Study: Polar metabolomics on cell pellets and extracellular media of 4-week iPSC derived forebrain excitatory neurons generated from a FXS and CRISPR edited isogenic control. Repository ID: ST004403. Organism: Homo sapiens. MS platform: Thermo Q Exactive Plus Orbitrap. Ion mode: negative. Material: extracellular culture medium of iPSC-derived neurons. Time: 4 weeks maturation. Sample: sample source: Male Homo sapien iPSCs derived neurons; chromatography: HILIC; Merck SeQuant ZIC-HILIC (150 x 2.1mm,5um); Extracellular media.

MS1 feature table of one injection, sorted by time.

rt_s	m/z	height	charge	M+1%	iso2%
300	104.024	1.1e6	-	-	-
300	84.019	6.3e5	-	-	-
300	134.046	6.1e5	-	-	-
300	116.034	5.1e5	-	-	-
300	72.992	4.0e5	-	-	-
300	164.057	3.6e5	-	-	-
300	133.015	3.5e5	-	-	-
300	129.030	3.5e5	-	-	-
300	96.019	3.2e5	-	-	-
300	132.029	3.2e5	-	-	-
300	85.039	2.9e5	-	-	-
300	171.138	2.1e5	-	-	-
300	322.092	3.4e5	-	-	-
301	106.036	4.2e5	-	-	-
301	170.996	2.2e5	-	-	-
303	169.097	2.6e5	-	-	-
304	288.986	2.5e5	-	-	-
304	270.976	2.8e5	-	-	-
306	197.046	3.1e5	-	-	-
306	112.984	2.9e5	-	-	-
306	103.015	2.2e5	-	-	-
307	192.041	2.6e5	-	-	-
307	174.086	2.5e5	-	-	-
307	71.012	2.4e5	-	-	-
307	165.030	2.2e5	-	-	-
307	165.066	2.2e5	-	-	-
307	202.062	2.2e5	-	-	-
308	187.041	1.5e6	-	-	-
308	186.045	3.3e5	-	-	-
308	129.030	2.9e5	-	-	-
308	108.027	2.6e5	-	-	-
308	95.979	2.3e5	-	-	-
310	89.020	3.4e5	-	-	-
311	157.086	2.2e5	-	-	-
313	195.052	2.4e5	-	-	-
314	103.039	1.2e6	-	-	-
314	121.028	5.5e5	-	-	-
314	73.028	4.0e5	-	-	-
314	126.935	3.2e5	-	-	-
315	146.965	1.2e6	-	-	-
317	185.057	2.7e5	-	-	-
317	217.109	2.6e5	-	-	-
317	211.062	2.4e5	-	-	-
317	207.052	2.3e5	-	-	-
317	271.132	2.3e5	-	-	-
317	108.027	2.1e5	-	-	-
319	322.069	4.4e5	-	-	-
320	137.103	3.4e5	-	-	-
321	196.072	1.5e6	-	-	-
321	411.057	6.6e5	1	14	-
323	84.019	3.4e5	-	-	-
324	76.969	5.7e5	-	-	-
324	220.084	4.4e5	-	-	-
324	208.062	3.6e5	-	-	-
324	198.042	3.2e5	-	-	-
324	106.016	2.5e5	-	-	-
324	204.077	2.3e5	-	-	-
324	165.030	2.2e5	-	-	-
324	174.086	2.1e5	-	-	-
325	121.028	4.5e5	-	-	-
325	237.209	2.6e5	-	-	-
326	434.172	1.2e6	1	18	-
327	171.138	3.0e5	-	-	-
327	95.979	3.0e5	-	-	-
327	143.070	2.3e5	-	-	-
328	84.044	3.2e5	-	-	-
328	85.003	2.6e5	-	-	-
328	237.063	2.6e5	-	-	-
330	236.972	5.3e5	-	-	-
330	133.065	2.7e5	-	-	-
330	126.055	2.1e5	-	-	-
331	130.080	4.9e5	-	-	-
332	130.090	1.1e6	-	-	-
332	130.080	7.0e5	-	-	-
332	299.092	5.8e5	-	-	-
332	478.189	5.2e5	-	-	-
332	713.290	3.0e5	-	-	-
334	80.964	8.4e5	-	-	-
334	242.105	6.4e5	-	-	-
334	251.105	6.3e5	-	-	-
334	473.175	4.2e5	-	-	-
334	375.146	3.0e5	-	-	-
334	362.150	2.4e5	-	-	-
334	93.970	2.3e5	-	-	-
334	308.127	2.2e5	-	-	-
335	225.089	1.4e6	-	-	-
335	228.089	1.3e6	-	-	-
335	253.086	1.1e6	-	-	-
335	251.071	1.0e6	-	-	-
335	237.107	1.0e6	-	-	-
335	255.100	7.9e5	-	-	-
335	213.078	7.7e5	-	-	-
335	229.084	7.5e5	-	-	-
335	267.100	6.5e5	-	-	-
335	217.073	6.5e5	-	-	-
335	269.116	6.2e5	-	-	-
335	237.056	6.0e5	-	-	-
335	237.065	5.6e5	-	-	-
335	222.078	5.4e5	-	-	-
335	246.099	5.4e5	-	-	-
335	257.115	5.2e5	-	-	-
335	197.083	5.1e5	-	-	-
335	269.081	5.1e5	-	-	-
335	193.065	5.1e5	-	-	-
335	79.953	5.0e5	-	-	-
335	240.099	4.8e5	-	-	-
335	220.084	3.9e5	-	-	-
335	256.085	3.7e5	-	-	-
335	250.085	3.5e5	-	-	-
335	226.084	3.5e5	-	-	-
335	280.096	3.4e5	-	-	-
335	263.105	3.1e5	-	-	-
335	268.096	3.1e5	-	-	-
335	241.121	3.0e5	-	-	-
335	265.121	2.9e5	-	-	-
335	233.104	2.8e5	-	-	-
335	276.101	2.7e5	-	-	-
335	124.039	2.7e5	-	-	-
335	260.115	2.5e5	-	-	-
335	267.066	2.5e5	-	-	-
335	236.094	2.5e5	-	-	-
335	284.127	2.4e5	-	-	-
335	262.095	2.4e5	-	-	-
335	256.096	2.3e5	-	-	-
335	247.095	2.3e5	-	-	-
335	292.132	2.3e5	-	-	-
335	305.127	2.2e5	-	-	-
335	270.100	2.2e5	-	-	-
335	312.122	2.2e5	-	-	-
335	224.057	2.1e5	-	-	-
337	259.074	1.1e6	-	-	-
337	237.115	7.3e5	-	-	-
337	158.081	5.6e5	-	-	-
338	237.111	7.6e5	-	-	-
338	131.083	6.2e5	-	-	-
338	237.061	3.0e5	-	-	-
340	104.024	1.0e6	-	-	-
340	115.014	9.7e5	-	-	-
340	128.071	7.5e5	-	-	-
340	229.084	6.6e5	-	-	-
340	100.003	6.1e5	-	-	-
340	100.998	6.0e5	-	-	-
340	109.003	5.8e5	-	-	-
340	106.044	5.3e5	-	-	-
340	141.066	4.8e5	-	-	-
340	121.028	4.5e5	-	-	-
340	151.070	4.2e5	-	-	-
340	236.079	4.1e5	-	-	-
340	72.992	4.0e5	-	-	-
340	96.044	4.0e5	-	-	-
340	119.035	3.8e5	-	-	-
340	84.019	3.8e5	-	-	-
340	124.059	3.3e5	-	-	-
340	122.054	3.3e5	-	-	-
340	149.071	3.2e5	-	-	-
340	132.029	3.2e5	-	-	-
340	127.014	2.9e5	-	-	-
340	167.045	2.9e5	-	-	-
340	85.039	2.8e5	-	-	-
340	139.014	2.3e5	-	-	-
340	245.116	2.2e5	-	-	-
341	76.987	1.2e6	-	-	-
341	156.041	2.3e5	-	-	-
342	468.203	7.3e5	-	-	-
342	155.045	2.6e5	-	-	-
344	126.935	2.5e5	-	-	-
344	229.073	2.5e5	-	-	-
344	163.050	2.4e5	-	-	-
344	163.070	2.4e5	-	-	-
344	102.055	2.1e5	-	-	-
345	142.086	5.3e5	-	-	-
345	524.122	2.5e5	-	-	-
347	116.049	4.7e5	-	-	-
347	96.976	2.5e5	-	-	-
348	525.120	6.1e5	1	29	-
349	411.057	1.4e6	1	18	11
349	158.060	4.9e5	-	-	-
349	126.019	4.0e5	-	-	-
351	144.045	6.7e5	-	-	-
351	176.002	3.7e5	-	-	-
351	131.060	2.2e5	-	-	-
351	195.067	2.2e5	-	-	-
351	463.164	4.1e5	1	25	-
352	429.155	2.5e5	1	27	-
354	146.045	8.3e5	-	-	-
354	116.034	4.1e5	-	-	-
355	225.064	5.6e5	-	-	-
355	305.032	3.1e5	-	-	-
355	91.021	2.5e5	-	-	-
355	489.035	2.4e5	1	36	13
356	121.028	3.9e5	-	-	-
358	106.980	3.7e5	-	-	-
358	146.024	2.5e5	-	-	-
359	163.069	3.2e5	-	-	-
359	220.084	2.9e5	-	-	-
359	242.078	2.1e5	-	-	-
364	121.029	3.4e5	-	-	-
365	170.996	2.8e5	-	-	-
366	80.964	1.0e6	-	-	-
369	243.062	5.0e5	1	5	-
